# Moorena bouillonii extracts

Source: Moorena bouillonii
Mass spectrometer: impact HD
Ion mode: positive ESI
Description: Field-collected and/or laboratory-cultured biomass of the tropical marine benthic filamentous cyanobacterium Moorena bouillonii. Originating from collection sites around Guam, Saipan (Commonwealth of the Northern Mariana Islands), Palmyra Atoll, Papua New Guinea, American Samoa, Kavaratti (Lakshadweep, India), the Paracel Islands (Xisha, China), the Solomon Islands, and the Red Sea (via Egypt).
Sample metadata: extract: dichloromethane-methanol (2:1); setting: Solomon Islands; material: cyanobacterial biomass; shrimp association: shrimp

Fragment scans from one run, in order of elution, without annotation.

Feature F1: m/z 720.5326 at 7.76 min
MZ = 124.9949 139.0116 250.2018 272.1872 308.1646 309.1681 310.1620 311.1657 403.3130 404.3154 440.2122 720.5317
int = 14 3 1 1 18 3 5 1 2 1 1 100

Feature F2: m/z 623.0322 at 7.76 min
MZ = 289.9299 331.9447 351.9526 393.9620 413.9705 415.9677 455.9821 457.9783 475.9928 477.9847 540.0031 541.0097 558.0157 623.0325
int = 6 12 7 18 12 8 19 5 19 28 81 11 30 100

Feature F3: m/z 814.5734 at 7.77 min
MZ = 115.0849 173.1336 214.1394 219.1559 231.1795 250.2040 272.1831 388.2082 529.4630 587.4605 811.6954 812.5573 812.7325 814.5745
int = 2 6 3 2 3 4 3 3 2 4 4 3 3 100

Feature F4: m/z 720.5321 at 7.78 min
MZ = 124.9950 125.9983 139.0119 250.2018 272.1864 308.1644 309.1683 310.1621 311.1649 403.3122 404.3148 440.2123 442.2170 720.5317
int = 15 1 3 1 1 20 3 7 1 3 1 1 1 100

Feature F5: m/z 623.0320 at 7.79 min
MZ = 331.9449 351.9519 393.9638 413.9701 415.9651 455.9832 457.9793 475.9904 477.9840 540.0037 541.0066 558.0142 620.5718 623.0321
int = 11 7 19 9 13 20 6 20 33 87 8 29 5 100

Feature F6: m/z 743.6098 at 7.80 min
MZ = 109.0741 121.0738 128.0830 163.1270 191.1599 194.1361 219.1585 220.1614 250.2024 251.2058 286.1823 388.2186 740.7332 741.7345
int = 8 12 7 6 8 7 37 7 100 26 22 15 22 17

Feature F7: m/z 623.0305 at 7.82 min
MZ = 289.9324 331.9436 351.9513 393.9641 413.9702 415.9648 455.9837 457.9824 475.9894 477.9841 540.0028 541.0042 558.0154 623.0321
int = 6 9 6 14 13 10 15 7 16 34 84 9 30 100

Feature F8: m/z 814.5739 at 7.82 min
MZ = 115.0840 117.0629 173.1337 185.1140 214.1392 231.1816 243.1623 753.5488 811.5262 812.5440 812.6210 812.7139 813.0455 814.5730
int = 3 2 7 3 2 2 2 3 2 2 3 3 2 100

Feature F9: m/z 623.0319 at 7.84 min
MZ = 289.9309 331.9449 351.9497 393.9648 413.9688 415.9662 455.9808 457.9771 475.9898 477.9846 540.0039 541.0100 558.0148 623.0319
int = 7 16 7 23 9 11 15 7 22 34 92 12 32 100

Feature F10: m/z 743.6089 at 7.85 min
MZ = 121.0762 128.0811 163.1265 191.1599 194.1366 219.1581 220.1633 250.2020 251.2048 286.1828 388.2191 390.2111 740.7302 741.7319
int = 9 10 7 9 7 40 7 100 16 10 15 8 21 16

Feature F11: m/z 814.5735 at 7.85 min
MZ = 115.0840 123.0151 173.1318 185.1194 211.0773 243.1608 267.1062 753.5550 754.5540 811.5403 811.6358 811.6880 812.6504 814.5736
int = 5 3 4 2 2 3 3 4 3 2 3 3 2 100

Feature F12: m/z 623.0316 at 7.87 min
MZ = 289.9311 331.9466 351.9516 393.9652 413.9736 415.9669 455.9841 475.9900 477.9855 540.0038 541.0059 558.0161 621.5072 623.0324
int = 5 8 6 16 10 10 16 17 31 80 10 28 8 100

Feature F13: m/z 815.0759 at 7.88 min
MZ = 173.1360 185.1138 214.1473 239.1131 367.1665 395.1684 559.3823 811.5485 811.6939 812.5524 812.6454 813.0228 813.5389 815.0745
int = 11 3 2 3 2 3 2 3 3 4 3 3 7 100

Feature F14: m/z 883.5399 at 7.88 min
MZ = 531.2382 533.2538 549.2465 559.2333 591.2598 592.2627 593.2729 594.2785 608.2618 609.2701 610.2728 869.5617 870.5625 883.5386
int = 14 6 12 12 100 33 22 6 21 69 18 15 5 13

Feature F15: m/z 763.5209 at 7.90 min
MZ = 101.0418 102.0989 593.2619 760.4680 760.5185 760.5709 760.7021 760.7663 761.4737 761.5650 761.7189 763.5238
int = 100 5 4 4 4 6 19 6 5 5 18 7

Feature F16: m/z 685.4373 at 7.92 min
MZ = 683.4825 685.4373
int = 2 100

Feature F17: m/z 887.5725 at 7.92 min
MZ = 531.2372 539.2409 549.2458 559.2312 591.2594 592.2634 593.2733 594.2777 608.2623 609.2707 610.2741 869.5629 870.5673 887.5728
int = 10 7 15 8 100 43 19 7 22 97 34 10 8 44

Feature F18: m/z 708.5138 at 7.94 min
MZ = 439.2007 495.2635 496.2652 497.2681 551.3285 552.3328 553.3337 607.3904 608.3969 609.3944 663.4531 664.4601 665.4622 706.7126
int = 15 100 21 6 97 41 8 76 40 9 84 37 10 5

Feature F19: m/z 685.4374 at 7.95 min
MZ = 683.4794 685.4368
int = 1 100

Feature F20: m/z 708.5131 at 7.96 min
MZ = 439.1981 495.2637 496.2686 497.2704 551.3267 552.3309 553.3359 607.3911 608.3926 609.4000 663.4531 664.4550 665.4637 706.6947
int = 18 92 25 5 96 29 6 100 33 7 55 32 7 4

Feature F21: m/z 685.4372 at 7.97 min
MZ = 683.4841 685.4369
int = 1 100

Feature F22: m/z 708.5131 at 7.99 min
MZ = 439.2010 440.2038 495.2634 496.2673 497.2751 551.3260 552.3317 553.3361 607.3906 608.3972 609.3921 663.4537 664.4582 665.4619
int = 17 5 90 32 6 100 44 8 91 43 11 65 39 13

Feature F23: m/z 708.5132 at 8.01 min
MZ = 439.1965 440.1973 495.2617 496.2672 551.3278 552.3286 553.3342 607.3890 608.3949 609.3990 663.4542 664.4561 665.4543 708.5090
int = 16 4 90 30 95 41 11 100 41 7 76 40 10 3

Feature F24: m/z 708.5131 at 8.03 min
MZ = 439.1980 440.2049 495.2627 496.2657 551.3273 552.3303 553.3305 607.3908 608.3932 609.3967 663.4546 664.4570 665.4608 687.4690
int = 14 9 89 32 100 39 5 94 39 9 67 38 10 5

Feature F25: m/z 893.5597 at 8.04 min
MZ = 355.0576 539.2408 540.2446 541.2453 583.2325 610.2719 611.2770 614.2522 615.2574 616.2605 617.2629 889.5841 890.5882 893.5583
int = 2 100 39 5 3 4 3 6 23 10 4 3 4 29

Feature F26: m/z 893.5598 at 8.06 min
MZ = 538.2261 539.2419 540.2429 541.2467 583.2255 592.2607 610.2786 611.2800 614.2531 615.2620 616.2614 889.5876 890.5744 893.5609
int = 2 100 39 9 3 3 4 3 4 21 9 3 4 26

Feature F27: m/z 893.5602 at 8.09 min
MZ = 539.2411 540.2432 541.2468 583.2372 610.2756 611.2756 614.2554 615.2590 616.2575 889.5807 893.5634
int = 100 36 6 3 3 3 3 16 9 4 28

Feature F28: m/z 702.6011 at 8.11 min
MZ = 124.9949 139.0126 246.1664 290.2342 291.2379 374.2606 375.2641 403.3146 404.3154 495.2615 551.3272 699.6967 700.6840 702.6035
int = 22 4 3 27 6 7 4 10 2 3 3 3 3 100

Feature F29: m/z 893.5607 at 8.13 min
MZ = 539.2410 540.2429 541.2468 583.2364 610.2732 611.2784 614.2480 615.2587 616.2584 617.2579 889.5613 893.5601
int = 100 33 7 3 2 4 3 21 6 2 3 22

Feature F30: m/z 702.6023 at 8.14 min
MZ = 124.9952 139.0128 290.2335 291.2379 374.2584 397.2090 403.3132 404.3191 435.3402 699.5758 699.6886 700.6092 700.6840 702.6019
int = 24 5 22 4 1 1 7 2 1 1 1 1 1 100

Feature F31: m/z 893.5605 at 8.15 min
MZ = 539.2394 540.2430 541.2443 583.2322 610.2788 611.2697 614.2556 615.2557 616.2603 617.2639 889.5695 890.5634 893.5580
int = 100 39 11 4 3 3 3 23 10 3 2 3 30

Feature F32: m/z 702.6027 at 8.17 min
MZ = 124.9951 125.9980 139.0125 290.2336 291.2376 292.2415 403.3129 404.3165 435.3378 613.5917 699.6866 700.5930 700.6812 702.6020
int = 23 1 5 24 4 1 8 1 1 1 1 1 1 100

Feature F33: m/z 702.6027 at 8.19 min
MZ = 124.9949 125.9982 139.0121 290.2344 291.2389 403.3104 404.3168 435.3401 436.3464 699.6243 699.6907 700.6819 702.6023
int = 24 1 4 23 4 7 2 2 1 1 1 1 100

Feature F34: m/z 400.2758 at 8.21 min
MZ = 123.0148 137.0305 195.0822 362.2419 398.2750 400.2766
int = 5 2 2 4 3 100

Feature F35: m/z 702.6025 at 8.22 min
MZ = 124.9947 125.9987 139.0121 143.0096 290.2344 291.2351 396.2050 403.3112 404.3149 435.3413 699.6887 700.5780 700.6929 702.6019
int = 25 1 6 1 25 5 1 7 2 1 1 1 1 100

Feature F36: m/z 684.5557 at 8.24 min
MZ = 120.0153 138.0288 181.0648 195.0853 221.0973 295.1418 297.2611 311.2857 374.2589 375.2614 376.2661 600.5311 682.5809 684.5538
int = 4 2 2 2 2 2 2 5 86 16 3 2 4 100

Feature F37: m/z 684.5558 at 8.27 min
MZ = 120.0165 123.0151 297.2684 311.2839 323.1371 325.1472 353.1826 374.2603 375.2633 376.2613 600.5328 682.5736 682.6449 684.5555
int = 3 2 3 6 3 2 2 76 24 3 2 4 5 100

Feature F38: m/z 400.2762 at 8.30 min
MZ = 123.0141 364.3138 400.2745
int = 3 3 100

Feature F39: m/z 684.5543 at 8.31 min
MZ = 120.0164 209.0607 311.2878 374.2596 375.2609 376.2647 599.5831 600.5270 681.5659 681.6024 682.5758 682.6362 682.7233 684.5539
int = 2 2 5 58 14 2 3 3 2 3 3 3 3 100

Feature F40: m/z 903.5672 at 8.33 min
MZ = 460.2233 492.2511 519.2380 520.2452 521.2498 548.2750 575.2637 606.2854 607.2894 608.2881 635.2798 885.5596 886.5605 903.5678
int = 16 10 16 51 24 10 14 58 27 9 9 14 27 100

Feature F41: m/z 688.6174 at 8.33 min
MZ = 168.0363 209.0586 253.0942 329.1504 374.2576 375.2620 618.5365 685.4355 685.5609 685.6652 686.4411 686.5558 686.6672 688.6179
int = 4 3 3 3 11 10 3 98 30 8 56 10 5 100

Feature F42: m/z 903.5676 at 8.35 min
MZ = 492.2494 519.2355 520.2480 521.2458 548.2786 575.2656 606.2839 607.2896 661.2987 662.3117 885.5563 886.5656 887.5568 903.5677
int = 19 14 45 18 11 19 50 19 15 12 12 24 12 100

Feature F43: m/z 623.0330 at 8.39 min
MZ = 289.9323 331.9454 393.9598 413.9696 415.9634 455.9817 475.9951 477.9851 540.0051 541.0117 558.0192 619.5863 620.5898 623.0322
int = 8 8 16 13 9 19 13 33 71 8 35 11 11 100

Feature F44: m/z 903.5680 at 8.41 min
MZ = 460.2212 492.2486 519.2375 520.2452 521.2477 575.2676 593.2765 606.2839 607.2864 635.2902 661.2999 662.3076 886.5608 903.5657
int = 12 14 21 56 20 24 16 52 21 13 26 12 18 100

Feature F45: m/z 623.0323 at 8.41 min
MZ = 289.9329 331.9440 351.9528 393.9632 415.9663 455.9843 475.9900 477.9865 540.0030 541.0067 558.0154 619.5979 620.6041 623.0327
int = 12 11 11 21 12 19 16 35 92 11 32 9 10 100

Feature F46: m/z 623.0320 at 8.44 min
MZ = 331.9430 393.9641 413.9701 415.9668 455.9813 475.9876 477.9864 478.9884 540.0051 541.0084 558.0121 619.5956 620.5735 623.0330
int = 11 15 19 11 20 21 34 8 95 11 31 9 8 100

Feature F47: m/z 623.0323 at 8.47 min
MZ = 331.9422 352.9378 393.9627 413.9714 415.9675 455.9788 475.9906 477.9866 540.0059 541.0052 558.0131 619.6089 620.5790 623.0320
int = 12 6 20 11 15 14 20 28 92 9 31 8 11 100

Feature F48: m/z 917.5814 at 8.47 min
MZ = 551.2658 552.2732 579.2581 580.2670 591.2590 592.2667 621.2722 622.2723 639.2824 640.2808 677.2996 885.5516 886.5649 917.5840
int = 29 21 31 11 46 15 26 11 70 32 22 23 19 100

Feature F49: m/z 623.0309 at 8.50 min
MZ = 331.9427 351.9485 373.9608 393.9611 413.9666 415.9616 455.9848 475.9901 477.9868 540.0045 541.0127 558.0121 620.5854 623.0330
int = 11 10 7 17 10 11 18 14 29 87 8 30 10 100

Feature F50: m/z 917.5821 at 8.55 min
MZ = 551.2698 552.2703 579.2586 580.2609 606.2529 607.2576 621.2700 638.2703 639.2802 640.2828 885.5524 886.5556 887.5629 917.5775
int = 15 23 40 20 13 31 17 12 88 44 31 18 13 100

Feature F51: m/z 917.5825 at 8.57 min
MZ = 503.2411 551.2661 552.2755 565.2473 579.2588 580.2690 607.2528 608.2587 621.2722 639.2843 640.2839 885.5552 886.5601 917.5794
int = 14 28 33 27 51 21 36 17 13 81 21 30 23 100

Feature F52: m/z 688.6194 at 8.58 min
MZ = 122.0710 374.2596 375.2607 406.3174 599.5802 601.5242 618.5383 685.4375 685.5823 685.6739 686.4441 686.6021 686.6851 688.6194
int = 3 3 3 3 6 3 5 54 4 4 40 7 7 100

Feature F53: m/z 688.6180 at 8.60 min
MZ = 123.0163 295.1420 330.3067 374.2608 406.3247 618.5432 685.4372 685.5765 685.6380 685.6866 686.4391 686.5645 686.6624 688.6162
int = 3 4 3 3 3 3 51 4 4 4 26 4 5 100

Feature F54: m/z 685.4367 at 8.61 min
MZ = 195.0845 255.1048 267.1091 297.2704 311.2804 312.2868 374.2581 599.5833 682.5794 682.6336 683.5757 683.6324 683.7263 685.4398
int = 4 6 5 6 11 5 17 6 6 5 7 15 7 100

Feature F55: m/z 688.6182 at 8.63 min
MZ = 197.0602 211.0942 350.2544 406.3141 599.5788 600.5277 685.4384 685.5382 685.6573 686.4387 686.5537 686.6138 686.6582 688.6196
int = 3 3 3 4 4 6 56 3 5 39 5 6 8 100

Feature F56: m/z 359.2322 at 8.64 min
MZ = 357.2525 359.2332
int = 6 100

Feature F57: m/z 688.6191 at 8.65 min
MZ = 237.0929 410.1951 600.5303 618.5402 620.5315 685.4359 685.5135 685.6426 685.6982 686.4374 686.5564 686.6256 686.6911 688.6169
int = 3 2 3 2 3 33 2 6 3 27 3 7 5 100

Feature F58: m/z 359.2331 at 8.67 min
MZ = 303.1063 359.2322
int = 5 100

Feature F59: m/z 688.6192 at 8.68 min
MZ = 181.0620 274.2394 406.3214 599.5741 600.5267 600.5786 601.5322 685.4397 685.5397 685.6761 686.4417 686.5684 686.6749 688.6201
int = 3 3 3 3 8 3 3 47 4 7 35 4 5 100

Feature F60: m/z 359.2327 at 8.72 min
MZ = 359.2332
int = 100

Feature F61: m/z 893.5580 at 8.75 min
MZ = 538.2378 539.2401 540.2435 541.2452 542.2359 593.2361 594.2469 612.2652 614.2490 615.2582 616.2557 889.5681 890.5767 893.5654
int = 2 100 36 6 2 4 3 3 3 39 17 3 7 56

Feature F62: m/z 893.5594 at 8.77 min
MZ = 538.2245 539.2390 540.2414 541.2469 583.2346 612.2571 613.2634 614.2477 615.1730 615.2584 616.2601 617.2618 891.7487 893.5591
int = 2 100 47 6 6 2 3 3 2 32 15 5 2 43

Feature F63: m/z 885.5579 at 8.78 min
MZ = 460.2143 473.2322 515.2429 547.2831 575.2705 576.2733 591.2538 592.2734 608.2720 609.2649 825.5461 869.5879 870.5650 885.5541
int = 2 2 6 2 13 3 2 2 2 3 3 3 2 100

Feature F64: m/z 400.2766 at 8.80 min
MZ = 123.0139 197.0606 400.2751
int = 6 3 100

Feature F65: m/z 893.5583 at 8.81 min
MZ = 539.2418 540.2441 541.2428 576.2656 583.2275 584.2307 612.2476 615.2593 616.2643 617.2627 890.5122 893.5600
int = 100 33 8 2 4 3 2 32 13 3 3 54

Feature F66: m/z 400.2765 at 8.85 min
MZ = 181.0643 193.0654 364.3130 400.2755
int = 3 4 3 100

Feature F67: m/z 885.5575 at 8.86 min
MZ = 237.0955 515.2446 575.2676 576.2672 593.2672 607.2539 608.2604 609.2731 610.2812 825.5408 826.5415 827.5527 869.5731 885.5577
int = 1 2 9 3 3 2 2 4 2 3 2 1 2 100

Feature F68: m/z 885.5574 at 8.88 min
MZ = 515.2386 547.2642 575.2609 576.2665 577.2717 591.2607 607.2775 609.2658 611.2505 825.5452 826.5451 827.5560 883.4506 885.5562
int = 3 1 10 3 1 2 1 2 1 4 2 2 2 100

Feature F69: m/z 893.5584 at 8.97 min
MZ = 539.2390 540.2427 541.2207 542.2252 583.2352 584.2338 615.2584 616.2590 617.2539 618.2538 889.5809 893.5593
int = 100 35 24 9 5 2 35 10 9 2 5 41

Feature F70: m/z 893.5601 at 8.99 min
MZ = 539.2407 540.2446 541.2186 542.2230 570.2634 583.2334 614.2574 615.2589 616.2678 617.2485 618.2482 890.5768 893.5580
int = 100 44 28 13 3 5 3 43 14 10 4 3 50

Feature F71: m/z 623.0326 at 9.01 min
MZ = 329.9476 331.9439 393.9652 413.9756 415.9661 455.9838 475.9903 477.9859 540.0047 541.0076 558.0121 619.5972 620.5831 623.0329
int = 8 9 21 14 12 25 20 45 88 13 33 9 12 100

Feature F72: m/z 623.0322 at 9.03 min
MZ = 289.9301 331.9438 351.9514 393.9651 413.9670 415.9686 455.9807 475.9872 477.9856 540.0038 541.0031 558.0137 620.5909 623.0330
int = 9 15 10 23 14 14 24 25 44 94 12 33 10 100

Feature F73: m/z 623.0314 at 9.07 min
MZ = 287.9335 331.9417 351.9521 393.9622 413.9732 415.9674 455.9827 475.9916 477.9856 540.0041 541.0056 558.0180 620.5807 623.0312
int = 6 9 9 20 15 10 21 16 26 74 12 22 9 100

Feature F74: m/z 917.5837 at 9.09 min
MZ = 521.2515 552.2704 565.2460 579.2581 580.2618 606.2468 607.2537 639.2814 640.2846 641.2922 885.5536 886.5591 887.5623 917.5829
int = 14 19 14 51 18 14 28 73 43 14 36 28 13 100

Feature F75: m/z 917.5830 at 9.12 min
MZ = 521.2519 552.2749 565.2471 566.2526 579.2595 580.2661 607.2545 608.2576 639.2814 640.2847 641.2891 885.5566 886.5610 917.5834
int = 12 22 21 13 58 22 42 13 98 38 11 41 32 100

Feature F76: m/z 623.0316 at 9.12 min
MZ = 329.9518 331.9440 393.9632 413.9736 415.9672 455.9803 457.9833 475.9899 477.9851 540.0035 541.0117 558.0176 620.5768 623.0342
int = 9 8 14 16 12 16 8 20 38 91 10 35 9 100

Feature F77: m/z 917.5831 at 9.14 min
MZ = 552.2726 565.2451 579.2589 580.2623 607.2528 608.2593 639.2824 640.2899 641.2866 800.5600 885.5552 886.5568 887.5751 917.5848
int = 20 23 56 30 48 18 99 33 14 13 39 33 14 100

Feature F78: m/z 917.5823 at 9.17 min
MZ = 552.2717 579.2592 580.2607 606.2501 607.2532 608.2625 639.2813 640.2865 641.2965 799.5516 800.5563 885.5585 886.5626 917.5844
int = 18 61 25 16 33 22 100 45 14 18 15 69 31 90

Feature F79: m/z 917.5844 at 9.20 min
MZ = 503.2427 521.2521 552.2696 565.2436 579.2592 580.2611 606.2513 607.2546 639.2819 640.2881 641.2943 885.5568 886.5599 917.5822
int = 14 18 13 21 40 22 13 33 79 28 17 54 34 100

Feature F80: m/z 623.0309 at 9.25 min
MZ = 289.9310 331.9438 351.9521 393.9641 413.9697 415.9668 455.9829 457.9781 475.9889 477.9839 540.0040 541.0077 558.0152 623.0322
int = 7 12 8 21 14 15 15 5 21 34 87 14 27 100

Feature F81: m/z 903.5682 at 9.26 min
MZ = 448.2242 536.2409 537.2479 538.2537 547.2346 607.2546 608.2599 609.2692 625.2705 629.2389 886.5671 887.5624 888.5684 903.5714
int = 11 38 34 17 16 79 67 23 11 11 100 68 20 13

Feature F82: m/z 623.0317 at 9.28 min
MZ = 289.9310 331.9444 351.9497 393.9636 413.9705 415.9674 455.9832 457.9785 475.9894 477.9855 540.0046 541.0081 558.0142 623.0316
int = 10 10 10 23 13 14 21 8 24 41 98 12 32 100

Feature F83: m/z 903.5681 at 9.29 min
MZ = 448.2226 536.2416 537.2496 538.2551 547.2360 607.2544 608.2601 609.2666 625.2661 885.5475 886.5623 887.5654 888.5719 903.5645
int = 10 47 44 25 12 64 67 34 14 13 100 56 28 18

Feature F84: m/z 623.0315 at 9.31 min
MZ = 289.9330 331.9442 351.9507 393.9653 413.9713 415.9667 455.9837 457.9774 475.9915 477.9842 540.0041 541.0058 558.0156 623.0312
int = 7 14 9 26 14 14 19 6 20 37 100 11 36 99

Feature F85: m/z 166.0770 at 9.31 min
MZ = 79.0205 83.0292 107.0333 109.0502 121.0610 123.0638 124.0606 125.0444 164.0977
int = 5 13 10 6 4 17 100 7 6

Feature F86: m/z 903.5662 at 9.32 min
MZ = 448.2180 477.2283 492.2502 536.2420 537.2471 538.2532 607.2553 608.2620 609.2689 625.2664 886.5654 887.5656 888.5742 903.5604
int = 10 15 11 35 30 25 73 54 11 17 100 59 20 14

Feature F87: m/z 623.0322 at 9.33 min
MZ = 289.9305 331.9452 351.9529 393.9640 413.9714 415.9660 455.9836 457.9801 475.9900 477.9860 540.0048 541.0074 558.0159 623.0320
int = 8 13 10 22 16 12 19 7 21 37 98 11 33 100

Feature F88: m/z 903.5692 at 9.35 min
MZ = 477.2279 536.2410 537.2424 538.2553 539.2574 607.2543 608.2610 609.2663 625.2619 626.2655 886.5653 887.5674 888.5731 903.5717
int = 12 40 50 22 10 77 66 26 15 9 100 62 24 17

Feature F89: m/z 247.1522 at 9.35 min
MZ = 83.0301 107.0328 124.0606 125.0650 134.0748 135.0771 136.0352 148.0624 165.0911 186.0942
int = 7 7 100 9 5 5 6 28 15 5

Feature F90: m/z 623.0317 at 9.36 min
MZ = 289.9310 331.9446 351.9523 393.9648 413.9711 415.9669 455.9816 457.9799 475.9897 477.9855 540.0041 541.0041 558.0138 623.0321
int = 7 14 9 22 12 14 17 6 21 36 100 10 32 100

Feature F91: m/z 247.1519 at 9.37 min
MZ = 107.0313 124.0605 125.0639 136.0629 148.0640 149.0663 161.0683 165.0916 189.0972
int = 12 100 7 4 29 5 4 12 9
